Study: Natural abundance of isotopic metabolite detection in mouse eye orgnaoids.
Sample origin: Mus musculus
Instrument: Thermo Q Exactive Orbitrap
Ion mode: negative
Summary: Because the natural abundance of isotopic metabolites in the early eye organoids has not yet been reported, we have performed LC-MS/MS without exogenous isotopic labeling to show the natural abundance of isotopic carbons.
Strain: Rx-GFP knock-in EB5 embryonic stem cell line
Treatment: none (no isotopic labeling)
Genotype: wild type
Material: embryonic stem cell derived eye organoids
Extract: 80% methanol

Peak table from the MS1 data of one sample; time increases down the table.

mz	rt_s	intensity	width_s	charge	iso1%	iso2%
476.9181	678	2.4e5	13	-	-	-
652.9068	678	2.3e5	19	-	-	-
268.9325	678	2.3e5	19	-	-	-
753.8996	678	2.1e5	18	1	67	-
201.9443	678	2.0e5	18	-	-	-
570.9033	678	1.7e5	15	-	-	-
694.9697	678	1.6e5	23	-	-	-
746.7931	678	1.6e5	16	-	-	-
734.9111	678	1.5e5	18	-	-	-
566.9091	678	1.3e5	11	-	-	-
529.9001	678	1.3e5	13	-	-	-
179.9626	678	1.1e5	18	-	-	-
260.9002	678	1.0e5	18	-	-	-
628.8802	678	1.0e5	16	-	-	-
89.0340	678	7.6e4	24	-	-	-
140.9729	680	9.9e5	11	-	-	-
462.9281	680	6.2e5	24	-	-	-
834.8993	680	5.8e5	19	-	-	-
366.9464	680	5.4e5	21	-	-	-
611.9663	680	5.1e5	24	-	-	-
544.9304	680	5.0e5	24	-	-	-
284.9526	680	3.8e5	21	-	-	-
569.9594	680	3.5e5	21	2	39	-
283.0284	680	2.7e5	52	-	-	-
581.9403	680	2.5e5	24	-	-	-
662.1039	680	2.5e5	13	-	-	-
587.0301	680	2.2e5	10	-	-	-
689.9178	680	2.1e5	18	-	-	-
768.8719	680	1.8e5	19	-	-	-
693.9110	680	1.7e5	18	-	-	-
496.9148	680	1.7e5	15	-	-	-
669.0346	680	1.6e5	13	-	-	-
730.9184	680	1.6e5	13	-	-	-
189.0515	680	1.4e5	15	-	-	-
365.0321	680	1.3e5	16	-	-	-
164.9474	680	1.1e5	16	-	-	-
432.9388	680	1.1e5	18	-	-	-
116.0373	680	8.3e4	47	-	-	-
89.0283	681	6.1e5	6	-	-	-
404.9439	681	4.1e5	23	-	-	-
486.9465	681	3.2e5	23	-	-	-
540.9376	681	2.9e5	8	-	-	-
130.0923	681	2.8e5	82	-	-	-
622.9437	681	2.3e5	23	-	-	-
476.9646	681	1.9e5	23	-	-	-
744.1076	681	1.8e5	10	-	-	-
530.9538	681	1.6e5	24	-	-	-
139.0511	681	1.6e5	32	-	-	-
775.9157	681	1.5e5	18	-	-	-
215.0327	681	1.5e5	23	-	-	-
499.9359	681	1.4e5	11	-	-	-
121.0408	681	1.1e5	40	-	-	-
131.0350	681	1.1e5	79	-	-	-
872.9490	681	8.2e4	21	-	-	-
708.9414	683	3.2e5	26	-	-	-
775.9755	683	3.0e5	10	-	-	-
565.0489	683	2.4e5	16	-	-	-
745.9492	683	2.1e5	8	-	-	-
568.9508	683	2.0e5	27	-	-	-
798.9326	683	1.8e5	8	-	-	-
618.9506	683	1.5e5	18	-	-	-
716.9274	683	1.4e5	6	-	-	-
652.4651	683	1.4e5	8	-	-	-
172.0980	683	1.1e5	44	-	-	-
143.0346	683	9.8e4	16	-	-	-
723.9725	683	9.6e4	13	-	-	-
333.0592	685	6.7e5	15	-	-	-
651.9643	685	5.2e5	24	-	-	-
551.9743	685	2.7e5	13	-	-	-
790.9461	685	2.5e5	19	-	-	-
756.9896	685	2.3e5	15	-	-	-
650.9549	685	2.0e5	26	-	-	-
593.4795	685	1.8e5	10	-	-	-
786.9534	685	1.6e5	6	-	-	-
745.0055	685	1.5e5	10	-	-	-
645.9617	685	1.5e5	11	-	-	-
732.9588	685	1.5e5	10	-	-	-
815.9711	685	1.2e5	11	-	-	-
663.0019	685	1.2e5	15	-	-	-
604.9584	685	1.1e5	13	-	-	-
141.0450	685	7.5e4	27	-	-	-
633.9814	686	2.8e5	15	-	-	-
838.9931	686	1.6e5	10	-	-	-
797.9893	686	1.4e5	10	-	-	-
704.0048	686	1.3e5	11	-	-	-
75.0088	686	9.5e4	40	-	-	-
634.4826	686	7.7e4	8	-	-	-
89.0471	688	3.2e5	60	-	-	-
686.9662	688	2.3e5	8	-	-	-
764.9772	688	1.5e5	15	-	-	-
504.0559	688	1.3e5	15	-	-	-
716.4869	688	1.3e5	11	-	-	-
196.0728	688	1.1e5	15	-	-	-
510.9733	688	1.1e5	19	-	-	-
223.0345	688	9.5e4	15	-	-	-
827.0113	688	9.2e4	6	-	-	-
141.0608	689	8.7e5	15	-	-	-
74.0248	689	8.6e5	11	-	-	-
89.0222	689	5.9e5	24	-	-	-
674.9847	689	3.4e5	34	-	-	-
116.0673	689	1.6e5	27	-	-	-
77.0156	689	1.1e5	48	-	-	-
663.0478	691	2.1e5	58	-	-	-
130.0831	691	2.0e5	13	-	-	-
786.0096	691	1.6e5	18	-	-	-
469.0017	691	1.3e5	11	-	-	-
223.1086	691	1.3e5	47	-	-	-
120.0666	691	1.3e5	16	-	-	-
125.0242	691	1.1e5	31	-	-	-
244.1131	691	1.1e5	32	-	-	-
116.0683	691	1.0e5	15	-	-	-
175.1183	691	1.0e5	15	-	-	-
95.0258	691	8.3e4	18	-	-	-
177.1252	691	6.6e4	8	-	-	-
185.0762	693	1.2e5	52	-	-	-
281.1636	693	7.4e4	31	-	-	-
140.9909	694	1.1e5	26	-	-	-
614.9896	694	9.7e4	8	-	-	-
646.0831	694	9.3e4	13	-	-	-
132.0940	694	8.7e4	21	-	-	-
96.9704	696	4.8e5	37	-	-	-
130.0932	696	2.2e5	15	-	-	-
364.9614	696	1.6e5	42	-	-	-
144.0455	696	1.5e5	50	-	-	-
304.8836	696	1.0e5	13	-	-	-
113.0242	696	1.0e5	18	-	-	-
304.9943	696	9.4e4	11	-	-	-
586.9748	696	9.0e4	11	-	-	-
173.0318	696	8.3e4	47	-	-	-
140.9828	696	7.9e4	23	-	-	-
718.0502	696	7.7e4	11	-	-	-
810.0291	696	7.5e4	15	-	-	-
444.9852	698	3.7e5	47	-	-	-
373.0110	698	3.4e5	218	-	-	-
178.9725	698	3.0e5	37	-	-	-
305.0087	698	2.5e5	34	-	-	-
386.9999	698	2.4e5	31	-	-	-
130.0822	698	2.4e5	24	-	-	-
537.0156	698	2.1e5	87	-	-	-
146.0455	698	1.5e5	10	-	-	-
118.0759	698	1.1e5	181	-	-	-
260.9756	698	1.1e5	42	-	-	-
114.0656	698	7.4e4	24	-	-	-
120.0568	698	6.3e4	18	-	-	-
338.0435	699	1.3e5	74	-	-	-
619.0226	699	1.3e5	113	-	-	-
416.0526	699	9.8e4	18	-	-	-
783.0320	699	9.2e4	13	-	-	-
869.0196	699	8.8e4	11	-	-	-
850.9995	699	8.0e4	6	-	-	-
304.4666	699	5.7e4	16	-	-	-
671.0159	701	8.9e5	16	1	18	-
120.0123	701	7.2e5	19	-	-	-
753.0230	701	6.3e5	16	1	28	15
151.9848	701	2.3e5	13	-	-	-
282.9573	701	1.9e5	39	-	-	-
604.9849	701	1.6e5	16	-	-	-
776.9830	701	1.4e5	8	-	-	-
675.9905	701	1.4e5	23	-	-	-
768.9977	701	1.3e5	13	-	-	-
522.9808	701	1.3e5	19	-	-	-
280.0429	701	1.3e5	16	-	-	-
304.9995	701	1.3e5	13	-	-	-
757.9953	701	1.2e5	27	-	-	-
358.9753	701	1.2e5	10	-	-	-
716.9917	701	1.2e5	11	-	-	-
593.9826	701	1.1e5	11	-	-	-
440.9788	701	1.1e5	11	-	-	-
302.0248	701	8.2e4	21	-	-	-
798.9950	701	7.3e4	19	2	107	-
835.0242	702	3.8e5	13	1	19	-
787.0151	702	1.9e5	11	-	-	-
173.9662	702	1.4e5	16	-	-	-
308.0309	702	1.1e5	32	-	-	-
858.9868	702	9.8e4	11	-	-	-
445.0530	702	9.1e4	8	-	-	-
781.0096	702	9.1e4	15	-	-	-
276.9726	702	7.3e4	10	-	-	-
382.9938	704	1.1e5	13	-	-	-
141.0639	706	2.9e5	18	-	-	-
283.2641	706	1.3e5	115	-	-	-
122.0245	706	1.2e5	158	-	-	-
686.9920	706	1.2e5	10	-	-	-
89.0342	706	9.6e4	16	-	-	-
710.4838	706	7.2e4	19	-	-	-
446.9535	707	6.0e5	8	-	-	-
528.9569	707	4.8e5	10	-	-	-
140.9981	707	3.5e5	37	-	-	-
444.0833	707	1.7e5	27	-	-	-
608.0900	707	1.3e5	18	-	-	-
500.0428	707	9.5e4	87	-	-	-
837.9871	707	7.3e4	21	-	-	-
89.0222	709	5.5e5	36	-	-	-
756.5486	709	5.6e4	11	-	-	-
417.0367	710	7.9e5	218	-	-	-
291.0071	710	5.4e5	95	-	-	-
362.9815	710	5.0e5	63	-	-	-
141.0349	710	4.6e5	11	-	-	-
280.9783	710	4.2e5	102	-	-	-
305.0047	710	3.7e5	81	-	-	-
